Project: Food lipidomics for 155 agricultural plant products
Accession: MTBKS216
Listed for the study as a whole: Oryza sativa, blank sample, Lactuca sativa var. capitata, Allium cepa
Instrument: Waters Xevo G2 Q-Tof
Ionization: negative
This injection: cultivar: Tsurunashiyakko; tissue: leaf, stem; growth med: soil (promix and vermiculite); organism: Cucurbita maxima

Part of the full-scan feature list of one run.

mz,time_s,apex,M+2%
938.544,752,2.0e2,-
171.949,752,2.0e2,-
695.467,752,5.2e2,-
320.717,752,6.0e2,-
672.464,752,4.4e2,-
732.444,752,2.0e2,-
282.918,753,2.2e2,-
693.445,753,7.2e2,-
158.980,753,3.2e2,-
139.008,753,2.0e2,-
142.884,753,6.1e2,-
187.944,753,2.6e2,-
100.928,754,7.5e2,-
146.965,754,4.4e2,-
219.844,754,2.1e2,-
322.715,754,4.3e2,-
137.007,755,3.2e2,-
158.975,755,4.9e2,-
937.526,755,2.1e2,-
195.806,755,3.8e2,-
137.033,755,3.0e2,-
100.936,755,4.0e2,-
731.421,755,2.2e2,-
136.050,755,1.9e2,-
672.464,756,3.7e2,-
320.720,756,3.9e2,-
144.881,756,6.1e2,-
231.931,756,2.4e2,-
201.957,757,2.6e2,-
699.499,757,2.8e2,-
698.492,757,2.9e2,-
128.035,757,2.8e2,-
146.969,757,2.7e2,-
322.712,758,4.8e2,-
204.940,758,5.6e2,-
187.941,758,2.8e2,-
195.814,758,2.3e2,-
318.720,758,2.3e2,-
124.051,759,3.1e2,-
144.888,759,2.4e2,-
100.934,760,6.6e2,-
130.041,760,2.7e2,-
672.472,760,6.0e2,-
106.041,760,4.2e2,-
320.719,760,3.7e2,-
219.850,760,2.5e2,-
148.052,760,2.2e2,-
174.955,760,2.2e2,-
144.878,761,3.4e2,-
142.879,761,3.3e2,-
789.405,761,2.6e2,-
756.453,761,2.1e2,-
697.488,761,7.3e2,-
146.968,761,3.4e2,-
790.422,761,1.9e2,-
868.622,762,5.6e2,-
673.478,762,5.5e2,-
112.999,762,2.8e2,-
216.915,762,2.0e2,-
756.439,762,4.9e2,-
692.442,762,6.1e2,-
158.976,762,4.2e2,-
768.418,762,2.4e2,-
100.930,763,4.7e2,-
739.457,763,3.4e2,-
699.485,763,2.7e2,-
123.052,763,2.4e2,-
697.478,763,6.2e2,-
696.468,763,3.0e2,-
195.811,764,2.5e2,-
137.007,764,2.3e2,-
187.946,764,3.2e2,-
694.456,764,4.9e2,-
167.876,764,3.5e2,-
793.410,764,2.7e2,-
674.484,764,2.2e2,-
761.423,765,5.2e2,-
142.885,765,3.0e2,-
221.848,765,2.8e2,-
100.937,765,4.7e2,-
320.720,765,4.0e2,-
791.412,765,3.7e2,-
811.388,765,2.3e2,-
769.434,765,2.4e2,-
219.847,766,4.9e2,-
100.933,766,3.3e2,-
182.834,766,1.9e2,-
142.881,766,4.2e2,-
789.408,766,3.8e2,-
197.809,766,2.9e2,-
123.058,766,2.1e2,-
174.956,767,2.8e2,-
324.713,767,3.0e2,-
162.895,767,2.6e2,-
692.442,767,5.7e2,-
792.422,767,2.6e2,-
221.843,767,4.9e2,-
106.043,767,2.4e2,-
697.489,768,4.5e2,-
696.461,768,4.1e2,-
699.498,768,2.6e2,-
134.037,768,2.4e2,-
263.890,768,2.2e2,-
182.836,768,3.1e2,-
322.714,769,6.9e2,-
160.842,769,4.5e2,-
197.806,769,3.7e2,-
322.717,769,3.6e2,-
938.534,770,3.9e2,-
124.053,770,2.8e2,-
162.841,771,2.3e2,-
672.464,771,5.9e2,-
324.711,771,2.0e2,-
100.935,771,3.7e2,-
182.837,771,2.4e2,-
695.466,772,7.8e2,-
673.482,772,6.0e2,-
694.461,772,5.3e2,-
189.855,772,2.1e2,-
146.963,772,6.9e2,-
219.844,772,3.8e2,-
799.404,772,2.1e2,-
164.837,772,4.5e2,-
144.882,772,3.3e2,-
134.034,773,2.0e2,-
699.493,774,2.5e2,-
697.467,774,6.5e2,-
130.966,775,3.9e2,-
120.060,775,3.0e2,-
106.041,775,2.8e2,-
134.866,776,2.6e2,-
324.713,776,2.1e2,-
261.892,776,4.4e2,-
691.429,777,6.7e2,-
182.921,777,2.4e2,-
304.917,777,5.4e2,-
182.831,777,5.6e2,-
304.912,777,4.5e2,-
219.846,777,3.1e2,-
123.058,777,2.5e2,-
146.962,778,3.7e2,-
318.715,778,5.1e2,-
320.716,778,6.9e2,-
695.475,778,5.0e2,-
322.714,778,4.0e2,-
324.717,778,3.8e2,-
318.935,778,2.9e2,-
670.456,779,6.8e2,-
697.471,779,4.1e2,-
144.880,779,3.8e2,-
164.836,779,2.0e2,-
170.870,779,2.9e2,-
134.033,779,3.6e2,-
106.042,779,2.9e2,-
692.443,779,4.4e2,-
162.839,780,5.2e2,-
182.924,780,4.0e2,-
160.845,780,3.0e2,-
341.047,780,2.3e2,-
134.866,780,4.1e2,-
132.869,780,2.8e2,-
206.973,781,2.3e2,-
160.841,781,7.9e2,-
694.455,781,2.7e2,-
162.839,782,4.8e2,-
691.424,782,4.0e2,-
324.711,782,3.0e2,-
691.436,782,6.0e2,-
130.964,782,2.9e2,-
263.888,782,6.1e2,-
106.037,782,2.1e2,-
148.050,782,1.9e2,-
146.965,783,4.0e2,-
182.922,783,5.8e2,-
304.915,783,4.9e2,-
252.994,783,2.8e2,-
123.057,783,3.6e2,-
142.881,783,2.5e2,-
124.048,784,2.0e2,-
322.714,784,5.6e2,-
187.862,784,3.0e2,-
695.463,785,5.1e2,-
189.861,785,2.3e2,-
187.865,785,6.2e2,-
219.843,785,4.0e2,-
134.863,785,6.0e2,-
188.971,785,2.4e2,-
162.842,786,3.4e2,-
694.452,786,2.4e2,-
320.714,786,3.4e2,-
318.716,786,2.0e2,-
670.447,786,4.6e2,-
324.717,786,2.1e2,-
146.938,787,4.4e2,-
219.846,787,2.4e2,-
137.010,787,2.2e2,-
164.840,787,2.0e2,-
162.838,787,6.0e2,-
188.971,788,3.7e2,-
221.841,788,2.2e2,-
127.051,789,3.1e2,-
134.865,789,5.4e2,-
106.041,789,2.5e2,-
136.860,789,2.3e2,-
160.843,789,3.8e2,-
228.981,789,2.0e2,-
671.456,789,4.0e2,-
671.469,790,4.3e2,-
320.718,790,4.0e2,-
142.881,790,2.0e2,-
182.919,790,7.5e2,-
144.883,790,3.1e2,-
146.967,791,3.0e2,-
210.900,791,2.1e2,-
178.979,791,3.0e2,-
206.974,792,2.2e2,-
210.951,792,5.3e2,-
670.450,792,3.7e2,-
189.857,792,2.2e2,-
160.843,793,4.6e2,-
322.716,793,3.3e2,-
106.039,793,3.4e2,-
187.860,793,2.2e2,-
669.457,794,6.1e2,-
136.862,794,5.0e2,-
219.839,794,4.0e2,-
695.459,794,2.2e2,-
226.902,794,2.5e2,-
671.468,794,2.4e2,-
166.913,794,2.5e2,-
174.958,795,6.0e2,-
162.844,795,2.2e2,-
160.842,796,7.3e2,-
142.882,796,4.5e2,-
324.717,796,4.4e2,-
187.862,796,4.6e2,-
318.720,796,2.4e2,-
320.715,796,2.8e2,-
205.935,797,2.0e2,-
693.440,797,2.5e2,-
219.846,798,3.7e2,-
160.842,798,2.9e2,-
166.909,798,2.9e2,-
144.882,798,2.3e2,-
232.767,798,3.1e2,-
189.857,798,2.3e2,-
278.737,798,2.1e2,-
670.456,799,5.5e2,-
210.951,799,4.5e2,-
280.736,799,2.3e2,-
106.041,800,2.2e2,-
178.982,800,3.6e2,-
320.721,800,3.4e2,-
144.882,801,1.9e2,-
322.709,801,2.5e2,-
324.713,801,2.1e2,-
276.740,801,4.0e2,-
203.941,801,4.1e2,-
137.008,801,3.8e2,-
228.980,801,2.4e2,-
162.839,802,2.6e2,-
228.985,802,3.2e2,-
144.882,803,2.3e2,-
150.071,803,1.9e2,-
180.840,803,7.4e2,-
137.012,803,2.6e2,-
146.967,803,2.3e2,-
691.444,804,3.0e2,-
230.770,804,3.3e2,-
210.947,804,3.2e2,-
109.046,804,3.2e2,-
276.736,804,2.6e2,-
234.765,804,6.3e2,-
174.955,804,4.7e2,-
212.895,804,2.8e2,-
160.843,805,3.2e2,-
182.835,805,4.2e2,-
232.764,805,6.2e2,-
184.918,805,6.1e2,-
280.735,805,2.0e2,-
693.451,805,2.8e2,-
166.906,806,7.2e2,-
274.740,806,2.9e2,-
206.974,806,2.7e2,-
276.737,806,4.4e2,-
189.859,806,2.8e2,-
236.760,806,2.4e2,-
162.843,806,2.2e2,-
230.977,806,2.1e2,-
671.458,806,3.0e2,-
146.961,806,2.8e2,-
178.979,807,2.7e2,-
278.744,807,2.5e2,-
168.906,807,2.0e2,-
136.049,807,3.1e2,-
187.867,807,2.6e2,-
141.867,807,1.9e2,-
234.761,808,5.8e2,-
322.717,808,3.4e2,-
203.939,808,2.9e2,-
137.006,808,3.8e2,-
228.978,808,2.6e2,-
230.765,809,4.8e2,-
236.762,809,2.1e2,-
232.765,809,5.9e2,-
320.713,809,2.6e2,-
278.734,810,2.7e2,-
184.917,810,2.5e2,-
142.884,810,2.6e2,-
136.866,811,5.9e2,-
203.936,811,2.0e2,-
137.010,811,4.7e2,-
178.977,811,3.0e2,-
210.947,811,5.0e2,-
280.820,811,2.5e2,-
234.762,812,5.6e2,-
322.715,812,3.3e2,-
174.955,813,4.5e2,-
206.971,813,2.4e2,-
166.909,813,3.7e2,-
295.039,813,3.3e2,-
691.438,813,2.0e2,-
341.049,814,4.0e2,-
669.441,814,3.1e2,-
276.744,814,3.1e2,-
228.979,814,3.6e2,-
107.025,814,2.1e2,-
671.461,814,3.6e2,-
160.843,814,3.6e2,-
146.963,814,3.5e2,-
166.905,814,2.7e2,-
144.884,815,3.2e2,-
123.058,815,2.7e2,-
180.840,815,6.4e2,-
178.980,815,2.2e2,-
162.838,815,3.0e2,-
168.908,816,3.0e2,-
137.002,816,3.1e2,-
232.765,817,6.9e2,-
276.745,817,6.2e2,-
210.949,817,4.6e2,-
137.008,817,4.4e2,-
234.759,817,4.1e2,-
278.740,817,3.9e2,-
123.057,817,2.0e2,-
230.768,818,2.8e2,-
203.939,818,3.7e2,-
691.432,818,2.7e2,-
130.041,819,2.5e2,-
210.948,819,5.9e2,-
136.860,819,4.3e2,-
228.979,819,2.8e2,-
142.886,819,1.9e2,-
160.843,820,3.2e2,-
206.974,820,2.8e2,-
322.714,820,2.9e2,-
234.766,820,3.0e2,-
106.041,820,4.6e2,-
669.456,820,3.3e2,-
230.770,820,2.4e2,-
180.837,821,5.9e2,-
219.846,821,2.7e2,-
146.967,821,2.3e2,-
214.963,821,3.6e2,-
184.921,821,2.4e2,-
693.452,821,2.1e2,-
280.821,821,2.2e2,-
124.054,821,2.0e2,-
136.865,822,6.5e2,-
278.741,822,2.7e2,-
230.979,822,2.3e2,-
671.457,822,2.7e2,-
228.975,822,2.4e2,-
280.732,822,2.1e2,-
132.866,822,7.0e2,-
174.954,822,3.6e2,-
320.716,822,3.4e2,-
170.902,822,2.0e2,-
274.739,823,2.0e2,-
137.012,823,4.6e2,-
160.843,824,3.1e2,-
691.437,824,2.2e2,-
671.485,824,2.0e2,-
180.841,824,7.4e2,-
322.716,824,4.2e2,-
278.734,825,3.5e2,-
109.040,825,6.9e2,-
219.844,825,3.2e2,-
276.742,825,4.1e2,-
182.952,825,2.9e2,-
206.972,825,5.3e2,-
320.710,825,2.4e2,-
695.468,825,2.0e2,-
189.858,826,3.6e2,-
166.909,826,4.9e2,-
203.942,826,3.7e2,-
669.437,826,3.6e2,-
274.745,827,2.2e2,-
187.860,827,2.8e2,-
276.736,827,2.6e2,-
